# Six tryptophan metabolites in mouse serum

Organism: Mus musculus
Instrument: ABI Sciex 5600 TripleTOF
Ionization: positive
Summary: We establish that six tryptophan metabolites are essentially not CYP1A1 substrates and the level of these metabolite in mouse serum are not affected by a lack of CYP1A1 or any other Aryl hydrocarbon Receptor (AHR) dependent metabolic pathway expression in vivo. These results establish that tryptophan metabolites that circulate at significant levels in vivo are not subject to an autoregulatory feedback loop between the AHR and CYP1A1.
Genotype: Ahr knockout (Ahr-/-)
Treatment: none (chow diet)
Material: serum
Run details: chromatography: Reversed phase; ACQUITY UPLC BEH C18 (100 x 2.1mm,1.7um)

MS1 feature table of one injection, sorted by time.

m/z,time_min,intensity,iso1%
290.639,14.63,5.8e3,-
528.985,14.63,4.3e3,-
447.311,14.63,4.1e3,-
448.314,14.63,3.5e3,-
552.318,14.63,3.3e3,-
802.508,14.63,3.2e3,-
591.580,14.63,2.5e3,-
288.142,14.63,1.9e3,-
794.521,14.63,1.7e3,-
288.641,14.63,1.7e3,-
594.378,14.63,1.4e3,-
572.373,14.68,8.7e3,-
504.342,14.68,8.4e3,-
480.345,14.68,6.0e3,-
675.542,14.68,5.0e3,-
676.425,14.68,1.9e3,-
124.964,14.68,1.6e3,-
534.352,14.68,1.5e3,-
662.947,14.68,1.5e3,53
482.361,14.72,5.1e4,22
465.283,14.76,1.4e3,-
510.356,14.81,3.8e4,-
284.294,14.81,1.9e3,-
423.252,14.89,2.1e3,31
548.371,14.94,1.1e5,28
570.354,14.94,1.7e4,-
464.314,14.94,5.3e3,21
349.274,14.94,1.7e3,-
510.356,14.98,1.9e5,29
532.339,14.98,3.3e4,-
508.377,14.98,2.4e4,26
530.359,14.98,3.9e3,-
468.309,14.98,3.5e3,31
594.377,14.98,2.9e3,-
331.264,14.98,2.8e3,-
534.344,14.98,1.9e3,-
599.389,14.98,1.4e3,-
590.382,15.02,1.4e4,-
762.601,15.11,1.1e4,63
815.632,15.11,1.6e3,-
746.604,15.11,1.6e3,69
788.617,15.15,1.0e5,47
283.263,15.15,5.8e4,21
812.616,15.15,3.1e4,49
810.599,15.15,2.2e4,49
265.253,15.15,2.1e4,22
380.210,15.15,9.8e3,26
834.598,15.15,8.2e3,44
838.632,15.15,6.6e3,-
778.574,15.15,6.0e3,54
786.600,15.15,6.0e3,55
774.602,15.15,5.4e3,46
787.668,15.15,4.9e3,-
772.621,15.15,4.2e3,59
339.183,15.15,3.4e3,32
784.583,15.15,3.1e3,64
822.596,15.15,2.7e3,63
247.242,15.15,2.4e3,19
754.573,15.15,2.2e3,-
813.680,15.15,2.2e3,-
808.581,15.15,2.1e3,-
811.665,15.15,2.0e3,-
227.201,15.15,1.9e3,-
822.635,15.15,1.9e3,-
794.604,15.15,1.7e3,81
878.583,15.15,1.6e3,60
826.626,15.15,1.6e3,60
861.618,15.15,1.5e3,-
840.642,15.15,1.4e3,-
769.597,15.15,1.4e3,73
800.617,15.20,9.1e3,48
824.615,15.20,3.7e3,48
796.584,15.20,2.2e3,46
771.610,15.20,2.0e3,-
730.574,15.20,1.8e3,-
848.616,15.20,1.8e3,-
862.628,15.20,1.6e3,-
594.448,15.20,1.6e3,-
860.610,15.20,1.4e3,-
536.372,15.24,2.0e4,32
558.354,15.24,3.1e3,-
666.434,15.28,6.6e3,-
509.279,15.28,2.4e3,35
277.217,15.33,5.6e3,-
674.439,15.33,2.2e3,38
209.190,15.41,1.5e3,-
524.371,15.45,3.5e5,54
546.353,15.45,4.1e4,27
482.325,15.45,7.0e3,29
290.649,15.45,2.4e3,-
281.663,15.45,2.4e3,-
311.163,15.45,2.2e3,-
802.622,15.50,2.1e3,-
684.458,15.50,2.1e3,-
910.530,15.50,1.6e3,21
796.619,15.50,1.6e3,-
441.285,15.50,1.6e3,-
677.450,15.54,3.8e3,29
532.356,15.67,2.1e3,-
429.319,15.71,2.2e3,26
385.293,15.71,1.9e3,-
550.387,15.76,5.6e3,-
482.325,15.80,4.6e4,26
504.307,15.80,2.4e3,-
524.371,15.84,2.0e6,43
546.354,15.84,1.1e5,30
552.332,15.84,1.9e4,-
553.331,15.84,1.3e4,45
522.709,15.84,9.2e3,-
815.517,15.84,7.2e3,-
543.346,15.84,4.4e3,-
311.162,15.84,4.3e3,31
281.662,15.84,3.7e3,51
290.649,15.89,9.0e3,37
592.664,15.89,7.8e3,-
531.015,15.89,5.3e3,-
506.361,15.89,4.7e3,39
291.647,15.89,4.0e3,-
532.029,15.89,2.8e3,-
312.161,15.89,1.9e3,-
802.621,15.93,2.3e3,-
798.633,15.93,2.1e3,-
823.604,15.93,1.5e3,-
796.622,15.97,3.0e3,-
862.631,15.97,1.8e3,-
822.639,15.97,1.8e3,-
319.162,15.97,1.7e3,-
496.340,16.02,1.6e3,-
731.576,16.02,1.4e3,-
638.404,16.06,1.4e3,-
303.232,16.15,1.6e4,21
508.340,16.15,3.1e3,-
550.387,16.19,6.1e4,30
572.368,16.19,6.4e3,34
690.562,16.23,4.0e3,-
818.555,16.23,1.7e3,-
336.279,16.27,5.2e3,40
711.541,16.27,2.0e3,53
279.232,16.36,6.9e4,-
280.235,16.36,2.3e4,-
689.559,16.36,9.6e3,-
335.152,16.36,5.6e3,20
261.221,16.36,2.5e3,-
509.279,16.36,1.6e3,31
466.329,16.40,4.8e3,-
508.375,16.40,1.8e3,28
553.406,16.40,1.7e3,-
813.681,16.45,1.7e3,-
283.263,16.45,1.4e3,-
468.345,16.49,2.8e3,33
510.392,16.53,1.0e4,32
532.359,16.53,2.5e3,-
650.439,16.62,1.2e4,32
538.387,16.62,4.1e3,35
672.421,16.62,2.0e3,42
355.285,16.66,9.6e3,22
377.266,16.66,4.1e3,-
337.274,16.66,2.7e3,-
263.237,16.66,2.2e3,-
367.189,16.79,9.1e3,18
822.600,16.79,2.3e3,-
326.162,16.79,1.7e3,-
229.216,16.84,1.4e3,-
487.360,16.88,2.0e3,-
680.485,16.92,6.5e3,45
538.387,17.01,3.5e4,34
443.335,17.01,4.8e3,26
560.369,17.01,3.4e3,-
399.308,17.05,3.0e3,-
317.249,17.05,1.7e3,-
506.361,17.10,1.7e3,-
338.342,17.14,2.4e4,24
256.264,17.14,2.6e3,-
329.248,17.22,2.2e5,24
311.237,17.22,9.1e3,23
385.169,17.22,8.1e3,29
305.248,17.22,2.2e3,-
826.625,17.22,1.4e3,-
813.681,17.27,3.7e3,-
373.212,17.27,3.3e3,-
772.618,17.27,3.3e3,-
754.575,17.27,2.3e3,-
840.637,17.27,1.6e3,-
334.518,17.27,1.4e3,-
379.244,17.27,1.4e3,-
822.634,17.31,1.7e3,-
509.279,17.31,1.4e3,-
255.232,17.35,2.7e4,22
701.559,17.35,2.6e4,37
810.599,17.35,1.6e4,50
237.222,17.35,1.5e4,18
834.599,17.35,9.9e3,51
352.178,17.35,6.3e3,-
723.542,17.35,6.0e3,44
354.174,17.35,2.9e3,-
311.152,17.35,2.9e3,-
219.211,17.35,2.6e3,-
342.279,17.40,8.6e3,49
706.502,17.40,4.6e3,38
728.484,17.40,1.6e3,-
580.434,17.44,4.3e3,34
694.466,17.48,2.2e3,37
576.332,17.61,8.6e3,48
531.274,17.61,3.8e3,40
553.257,17.61,3.5e3,38
269.226,17.66,1.7e3,24
305.248,17.79,3.6e4,25
287.237,17.79,2.9e3,-
361.167,17.79,2.5e3,25
552.402,17.92,1.6e3,42
705.482,17.92,1.4e3,40
790.523,18.00,1.6e4,47
812.504,18.00,2.7e3,55
506.361,18.00,1.9e3,-
606.449,18.09,2.1e3,32
637.305,18.13,2.9e3,-
788.617,18.17,9.5e4,55
812.617,18.17,6.9e4,49
264.240,18.17,3.5e4,2
659.288,18.17,4.1e3,-
771.610,18.17,2.0e3,-
825.617,18.17,1.4e3,-
281.248,18.22,8.8e4,22
263.237,18.22,4.4e4,-
810.599,18.22,4.2e4,49
834.599,18.22,2.9e4,48
337.168,18.22,2.0e4,20
800.617,18.22,7.7e3,-
245.227,18.22,7.1e3,20
787.668,18.22,6.9e3,-
774.601,18.22,6.6e3,69
838.632,18.22,6.0e3,48
660.306,18.22,5.3e3,33
822.598,18.22,4.9e3,45
784.584,18.22,4.3e3,44
614.400,18.22,3.4e3,46
543.477,18.22,3.2e3,-
799.668,18.22,3.1e3,68
561.486,18.22,3.0e3,-
787.607,18.22,2.9e3,-
860.614,18.22,2.8e3,79
808.583,18.22,2.5e3,49
752.559,18.22,2.3e3,-
862.629,18.22,2.2e3,38
794.603,18.22,2.2e3,-
705.553,18.22,2.2e3,59
878.586,18.22,2.1e3,30
809.648,18.22,2.1e3,72
753.562,18.22,2.0e3,-
795.608,18.22,1.8e3,-
823.643,18.22,1.8e3,-
211.169,18.22,1.8e3,-
185.153,18.22,1.7e3,-
197.154,18.22,1.7e3,-
225.185,18.22,1.7e3,-
325.212,18.22,1.7e3,-
754.573,18.22,1.7e3,-
821.648,18.22,1.6e3,-
319.195,18.22,1.6e3,-
687.552,18.22,1.6e3,-
925.711,18.22,1.5e3,-
179.144,18.22,1.5e3,-
911.533,18.22,1.5e3,-
847.606,18.22,1.4e3,76
816.581,18.22,1.4e3,-
813.681,18.26,7.9e3,48
796.621,18.26,4.4e3,43
773.624,18.26,3.7e3,-
835.664,18.26,2.9e3,46
730.577,18.26,2.6e3,-
385.334,18.26,2.5e3,-
818.603,18.26,2.4e3,82
817.591,18.26,2.1e3,-
796.584,18.26,1.9e3,71
871.887,18.26,1.8e3,-
717.564,18.26,1.7e3,59
335.167,18.26,1.6e3,-
764.607,18.26,1.6e3,-
782.567,18.26,1.6e3,44
897.116,18.26,1.5e3,-
796.758,18.26,1.5e3,44
331.264,18.30,1.8e4,25
387.182,18.30,2.0e3,-
313.275,18.30,1.5e3,-
457.350,18.48,1.8e3,37
816.538,18.52,7.6e3,48
678.471,18.52,3.3e3,42
838.525,18.52,1.5e3,-
506.361,18.56,1.8e3,-
574.384,18.61,1.7e3,37
552.403,18.65,1.8e4,28
778.555,18.78,2.2e3,-
357.300,18.99,5.5e3,21
398.341,18.99,1.9e3,-
339.289,18.99,1.9e3,21
379.282,18.99,1.4e3,-
578.418,19.08,2.8e3,34
269.247,19.12,1.4e3,21
603.293,19.17,1.7e3,37
241.884,19.51,1.4e3,-
